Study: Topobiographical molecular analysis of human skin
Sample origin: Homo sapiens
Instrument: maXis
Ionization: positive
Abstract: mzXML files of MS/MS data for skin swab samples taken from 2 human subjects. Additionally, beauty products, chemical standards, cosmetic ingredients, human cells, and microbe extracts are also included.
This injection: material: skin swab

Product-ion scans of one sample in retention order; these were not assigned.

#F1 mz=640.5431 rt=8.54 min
#mass | int
123.084 | 8.8
131.068 | 8.5
133.086 | 16.2
133.113 | 10.0
139.073 | 8.1
177.111 | 27.7
205.195 | 8.1
211.916 | 8.8
221.145 | 10.8
255.241 | 9.2
295.257 | 8.8
335.250 | 8.5
341.338 | 12.3
349.066 | 8.5
371.230 | 25.0
372.226 | 11.5
618.980 | 8.1
623.506 | 100.0
624.508 | 56.9
625.510 | 13.5
626.509 | 8.8
637.392 | 11.2

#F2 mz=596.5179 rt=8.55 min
#mass | int
97.100 | 7.0
133.083 | 13.3
177.112 | 9.4
178.115 | 8.7
188.149 | 7.3
199.994 | 7.0
221.138 | 9.1
226.209 | 7.0
233.033 | 7.0
233.810 | 8.0
291.119 | 7.0
313.271 | 7.0
327.200 | 7.0
341.344 | 20.3
355.296 | 8.0
373.174 | 8.4
385.362 | 12.6
386.387 | 8.7
399.195 | 7.7
579.483 | 77.3
580.484 | 56.6
596.512 | 100.0

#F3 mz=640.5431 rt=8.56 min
#mass | int
97.100 | 9.4
130.096 | 12.4
133.085 | 29.9
142.169 | 10.3
159.101 | 10.3
177.110 | 11.1
189.056 | 9.0
243.177 | 10.7
272.186 | 10.3
281.253 | 9.0
288.782 | 9.8
297.314 | 12.0
323.184 | 9.4
337.105 | 9.4
341.346 | 15.4
456.811 | 11.5
515.029 | 9.0
570.847 | 10.3
597.505 | 9.0
623.505 | 47.4
624.516 | 17.9
640.535 | 100.0

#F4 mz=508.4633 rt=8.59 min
#mass | int
125.133 | 2.7
127.153 | 3.0
132.900 | 2.9
133.086 | 14.4
142.943 | 2.9
151.099 | 4.4
177.113 | 8.8
191.104 | 2.7
195.221 | 2.7
205.121 | 3.0
221.142 | 2.7
239.150 | 21.2
265.977 | 3.0
297.320 | 3.5
298.310 | 3.6
300.856 | 3.2
315.804 | 2.9
341.345 | 5.1
385.366 | 3.5
491.430 | 100.0
492.435 | 34.9
493.441 | 7.3

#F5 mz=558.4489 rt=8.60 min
#mass | int
117.091 | 59.0
147.114 | 48.7
157.121 | 46.2
175.135 | 53.8
184.883 | 53.8
211.162 | 53.8
216.183 | 66.7
225.075 | 53.8
283.262 | 61.5
285.233 | 53.8
285.278 | 59.0
328.204 | 56.4
438.315 | 53.8
473.868 | 76.9
525.496 | 48.7
556.450 | 38.5
556.563 | 100.0

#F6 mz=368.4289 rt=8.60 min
#mass | int
131.002 | 4.3
224.053 | 3.6
237.222 | 3.5
281.178 | 4.5
303.098 | 3.6
366.136 | 18.8
366.922 | 3.8
368.426 | 100.0

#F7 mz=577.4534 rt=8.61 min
#mass | int
115.112 | 8.2
117.091 | 8.6
173.155 | 10.5
175.145 | 9.0
272.197 | 18.7
284.213 | 8.6
290.244 | 9.0
293.225 | 10.5
299.210 | 9.7
305.227 | 8.6
313.208 | 9.0
319.188 | 10.1
327.768 | 8.6
424.343 | 8.6
512.385 | 8.2
568.932 | 74.5
569.431 | 39.3
569.935 | 18.3
571.419 | 33.0
571.919 | 12.7
572.418 | 10.1
577.448 | 100.0

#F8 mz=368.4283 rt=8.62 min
#mass | int
147.061 | 3.5
165.916 | 3.1
175.153 | 3.6
184.886 | 3.3
233.227 | 3.5
285.132 | 3.1
304.158 | 3.3
366.142 | 12.4
368.425 | 100.0

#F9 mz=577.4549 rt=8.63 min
#mass | int
115.074 | 5.6
115.112 | 11.6
117.089 | 5.8
173.153 | 13.4
174.163 | 4.2
231.198 | 7.5
233.171 | 5.5
243.173 | 3.5
269.717 | 6.5
270.219 | 2.9
272.204 | 2.9
298.739 | 5.0
301.715 | 3.3
328.261 | 4.3
543.384 | 4.1
568.935 | 40.6
569.438 | 44.2
569.935 | 11.8
571.410 | 18.7
571.911 | 9.7
572.417 | 3.4
577.448 | 100.0

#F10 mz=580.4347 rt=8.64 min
#mass | int
115.111 | 17.8
117.090 | 22.1
173.153 | 27.5
174.159 | 14.3
175.131 | 13.9
231.191 | 8.5
243.174 | 8.5
270.211 | 9.9
272.202 | 15.3
357.281 | 6.3
427.308 | 8.9
443.834 | 6.8
568.932 | 43.7
569.433 | 63.4
569.935 | 16.9
571.409 | 28.9
571.914 | 18.1
572.413 | 10.8
577.446 | 100.0
577.950 | 61.7
578.028 | 8.7
578.446 | 40.1

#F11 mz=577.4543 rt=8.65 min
#mass | int
115.111 | 9.5
116.117 | 2.5
117.090 | 6.2
173.154 | 17.3
214.154 | 4.9
231.197 | 4.9
233.174 | 4.6
243.178 | 4.8
269.721 | 7.2
270.218 | 2.9
289.238 | 3.0
298.741 | 5.4
327.764 | 2.7
328.261 | 4.6
568.934 | 33.6
569.432 | 27.1
569.936 | 9.4
570.433 | 4.0
571.409 | 11.4
571.912 | 6.2
572.414 | 3.0
577.447 | 100.0

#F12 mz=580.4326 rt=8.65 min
#mass | int
115.111 | 16.6
117.091 | 6.6
173.154 | 11.9
231.197 | 7.8
244.183 | 5.7
269.722 | 5.0
272.197 | 5.4
299.237 | 5.5
301.217 | 4.6
311.218 | 8.4
371.248 | 4.8
429.281 | 5.6
568.935 | 26.6
569.436 | 27.7
569.938 | 18.1
570.436 | 10.7
571.411 | 23.0
571.912 | 14.5
577.448 | 47.2
577.948 | 74.8
578.448 | 46.9
580.428 | 100.0

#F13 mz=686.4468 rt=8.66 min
#mass | int
227.128 | 7.0
272.215 | 8.7
327.076 | 5.6
381.916 | 7.3
440.210 | 11.5
442.244 | 6.6
469.092 | 8.0
529.839 | 8.0
603.485 | 5.9
609.947 | 7.0
617.514 | 5.9
619.465 | 7.3
665.452 | 17.1
666.454 | 14.3
666.564 | 7.0
667.459 | 5.9
677.987 | 7.7
680.703 | 6.6
684.633 | 5.6
686.437 | 100.0

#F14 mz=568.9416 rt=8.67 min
#mass | int
115.113 | 42.8
117.093 | 17.9
159.137 | 16.6
173.154 | 100.0
175.135 | 19.7
214.156 | 28.8
231.198 | 60.7
232.196 | 18.8
233.174 | 31.4
241.198 | 18.3
243.181 | 24.0
269.719 | 62.0
270.222 | 23.6
272.197 | 29.7
289.239 | 19.7
298.742 | 48.0
299.241 | 36.2
300.249 | 17.9
327.759 | 27.9
405.314 | 16.6
405.345 | 32.7
463.362 | 21.8

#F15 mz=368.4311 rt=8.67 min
#mass | int
123.082 | 35.1
165.098 | 27.0
219.205 | 29.7
265.964 | 29.7
299.210 | 27.0
341.168 | 21.6
366.138 | 100.0

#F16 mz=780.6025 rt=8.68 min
#mass | int
115.069 | 6.9
115.113 | 14.2
116.081 | 20.1
117.091 | 25.3
117.139 | 6.9
173.155 | 34.3
195.126 | 6.9
231.193 | 12.5
233.176 | 6.9
235.205 | 7.6
241.210 | 8.3
251.081 | 7.3
261.212 | 9.3
345.236 | 7.6
388.276 | 8.0
516.127 | 7.6
527.343 | 7.3
535.805 | 7.3
574.506 | 7.6
772.075 | 8.6
775.054 | 7.6
780.594 | 100.0

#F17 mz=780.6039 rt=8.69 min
#mass | int
115.109 | 49.4
116.081 | 100.0
117.093 | 59.7
173.152 | 48.1
231.197 | 67.5
263.128 | 27.3
283.265 | 29.9
299.248 | 35.1
337.102 | 28.6
337.307 | 27.3
337.767 | 35.1
345.199 | 31.2
366.248 | 31.2
370.946 | 32.5
487.335 | 27.3
533.327 | 28.6
545.381 | 27.3
608.402 | 29.9
676.478 | 31.2
732.196 | 28.6
777.357 | 46.8
778.540 | 77.9

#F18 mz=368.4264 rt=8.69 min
#mass | int
107.054 | 4.0
135.119 | 3.8
149.047 | 4.0
184.889 | 4.6
244.099 | 4.4
277.214 | 3.8
297.133 | 4.6
366.136 | 21.7
368.426 | 100.0

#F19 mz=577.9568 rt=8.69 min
#mass | int
115.111 | 25.2
117.092 | 7.1
173.155 | 24.7
214.153 | 7.2
231.197 | 10.4
233.174 | 8.4
243.176 | 5.9
269.719 | 7.6
270.223 | 6.0
272.198 | 6.5
298.737 | 13.2
327.759 | 8.7
405.322 | 6.6
427.311 | 6.1
568.933 | 39.8
569.438 | 39.3
569.940 | 21.1
570.438 | 6.6
571.410 | 23.1
571.909 | 13.5
572.411 | 7.0
577.949 | 100.0

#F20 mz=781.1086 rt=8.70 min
#mass | int
103.054 | 19.0
115.112 | 30.6
116.082 | 100.0
117.089 | 33.9
118.098 | 18.2
118.123 | 17.4
173.156 | 47.9
226.951 | 17.4
233.174 | 30.6
269.721 | 18.2
374.820 | 19.0
385.796 | 25.6
386.315 | 22.3
387.304 | 22.3
427.299 | 18.2
430.928 | 20.7
712.802 | 19.8
772.584 | 32.2
773.083 | 48.8
777.584 | 31.4
778.530 | 47.1
779.533 | 36.3

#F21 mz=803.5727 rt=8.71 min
#mass | int
98.070 | 5.9
107.083 | 6.5
112.087 | 24.5
121.048 | 6.8
141.114 | 100.0
142.116 | 12.4
174.068 | 7.1
249.223 | 5.9
281.160 | 6.2
307.119 | 7.4
327.075 | 6.2
338.110 | 5.9
368.721 | 5.9
439.199 | 11.8
465.916 | 6.5
495.265 | 22.3
551.321 | 7.7
552.326 | 8.7
553.313 | 5.9
609.225 | 5.9
663.453 | 7.4
733.510 | 17.7

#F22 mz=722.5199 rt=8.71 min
#mass | int
105.070 | 6.5
121.067 | 8.6
141.107 | 5.9
176.144 | 5.6
227.196 | 6.8
241.077 | 7.7
383.148 | 5.0
497.286 | 5.9
571.498 | 6.2
607.384 | 5.6
663.454 | 4.7
685.438 | 100.0
686.441 | 21.3
690.553 | 3.8

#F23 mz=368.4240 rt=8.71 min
#mass | int
129.987 | 4.8
219.210 | 4.2
322.184 | 4.2
326.164 | 4.0
335.330 | 4.8
339.164 | 4.6
366.138 | 17.9
368.425 | 100.0

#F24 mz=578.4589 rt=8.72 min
#mass | int
115.110 | 28.4
117.090 | 26.8
173.155 | 39.1
174.156 | 12.0
175.132 | 11.0
231.195 | 31.9
233.175 | 17.0
241.124 | 10.4
243.171 | 11.7
251.182 | 10.1
269.721 | 21.5
298.735 | 21.1
299.248 | 13.2
347.284 | 11.0
561.398 | 10.7
568.932 | 100.0
569.437 | 74.1
569.942 | 40.7
571.411 | 40.4
571.912 | 22.4
572.418 | 19.6
578.450 | 54.6

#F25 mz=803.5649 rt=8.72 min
#mass | int
98.072 | 6.5
112.084 | 13.7
128.958 | 5.3
134.099 | 5.8
139.054 | 6.0
141.113 | 100.0
142.118 | 12.7
145.167 | 8.4
263.047 | 4.8
369.355 | 5.0
408.335 | 4.8
439.201 | 5.8
458.296 | 4.8
495.266 | 14.1
497.268 | 5.3
537.421 | 7.2
607.399 | 6.0
663.458 | 8.4
733.508 | 16.8
766.386 | 4.8
801.633 | 8.6
803.562 | 45.6

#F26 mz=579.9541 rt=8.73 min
#mass | int
107.969 | 9.0
115.111 | 25.9
117.092 | 15.2
173.156 | 35.6
185.132 | 10.4
233.174 | 12.1
245.225 | 8.3
269.716 | 8.6
270.720 | 8.6
327.758 | 13.8
357.282 | 9.7
451.258 | 9.0
560.509 | 14.5
568.932 | 27.7
569.435 | 58.5
569.933 | 11.1
570.436 | 12.8
571.409 | 36.0
573.558 | 9.0
577.446 | 100.0
577.945 | 65.0
578.451 | 40.1

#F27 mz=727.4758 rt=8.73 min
#mass | int
123.121 | 2.8
233.172 | 3.6
243.187 | 3.8
265.273 | 2.5
277.929 | 4.2
297.259 | 2.6
325.293 | 2.9
337.113 | 2.5
394.806 | 3.3
426.335 | 2.9
455.300 | 3.0
458.909 | 2.5
546.851 | 2.8
685.078 | 2.6
685.434 | 100.0
686.443 | 61.7
687.440 | 11.1
688.443 | 2.0
688.501 | 2.5
703.451 | 2.9
704.440 | 1.7
712.563 | 2.5

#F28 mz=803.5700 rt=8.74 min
#mass | int
98.072 | 5.3
112.086 | 5.5
117.097 | 6.0
140.098 | 5.3
141.113 | 100.0
253.102 | 5.3
311.188 | 5.0
321.193 | 5.0
405.328 | 5.0
413.300 | 5.5
439.203 | 6.4
439.822 | 5.3
461.096 | 5.0
495.271 | 15.3
496.261 | 6.9
551.333 | 13.1
668.897 | 5.3
733.503 | 10.3
734.507 | 8.1
765.373 | 7.2
801.696 | 5.7
803.560 | 42.7

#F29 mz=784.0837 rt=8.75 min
#mass | int
115.108 | 7.4
127.153 | 9.4
173.088 | 7.4
173.154 | 26.9
174.159 | 14.1
175.134 | 23.8
233.175 | 8.4
267.246 | 7.7
337.116 | 8.7
353.261 | 8.1
365.149 | 15.8
368.408 | 7.4
543.392 | 7.4
639.316 | 7.7
685.832 | 8.1
726.831 | 7.4
772.121 | 8.4
780.592 | 48.7
780.985 | 8.4
781.090 | 100.0
781.600 | 25.8
782.091 | 9.4

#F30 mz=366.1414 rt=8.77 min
#mass | int
147.080 | 11.3
158.966 | 11.9
366.139 | 100.0
